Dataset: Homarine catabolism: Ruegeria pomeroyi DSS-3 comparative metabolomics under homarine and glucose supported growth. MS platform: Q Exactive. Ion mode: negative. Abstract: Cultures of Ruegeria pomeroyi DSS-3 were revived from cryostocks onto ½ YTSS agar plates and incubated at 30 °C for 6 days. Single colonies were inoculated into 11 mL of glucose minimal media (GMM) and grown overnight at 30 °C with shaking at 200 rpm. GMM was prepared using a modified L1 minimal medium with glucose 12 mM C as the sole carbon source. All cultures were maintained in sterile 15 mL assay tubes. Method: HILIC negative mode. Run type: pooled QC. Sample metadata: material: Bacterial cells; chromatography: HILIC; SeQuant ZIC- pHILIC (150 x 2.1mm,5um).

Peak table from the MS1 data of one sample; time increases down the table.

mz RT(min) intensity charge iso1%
253.9021 21.27 5.0e4 - -
119.0351 21.27 3.7e4 - -
82.9596 21.27 3.6e4 - -
147.0190 21.27 3.2e4 - -
213.0735 21.29 7.8e4 - -
96.0190 21.29 3.4e4 - -
103.0388 21.29 3.4e4 - -
242.1044 21.29 2.9e4 - -
61.0162 21.31 7.1e4 - -
61.0144 21.31 6.6e4 - -
166.9564 21.31 4.1e4 - -
142.9620 21.31 3.2e4 - -
188.0932 21.31 3.0e4 - -
61.0034 21.32 8.4e4 - -
213.0881 21.32 7.6e4 - -
218.0679 21.32 5.0e4 - -
61.0268 21.32 3.8e4 - -
199.0731 21.32 3.4e4 - -
194.0563 21.32 3.4e4 - -
237.0891 21.32 3.3e4 - -
93.0275 21.32 3.1e4 - -
157.0112 21.34 3.3e4 - -
61.0259 21.35 3.9e4 - -
199.1697 21.38 4.7e4 - -
84.0441 21.38 4.2e4 - -
192.9716 21.38 4.1e4 - -
112.0504 21.38 3.4e4 - -
93.0081 21.40 2.2e5 - -
133.0589 21.40 1.2e5 - -
127.0501 21.40 1.2e5 - -
164.0650 21.40 6.1e4 - -
229.0840 21.40 4.8e4 - -
71.0125 21.40 4.2e4 - -
155.0352 21.40 4.0e4 - -
215.0680 21.40 3.8e4 - -
164.0568 21.40 3.6e4 - -
123.0664 21.40 3.5e4 - -
93.0194 21.40 3.2e4 - -
152.0343 21.40 2.9e4 - -
156.9074 21.41 2.3e5 - -
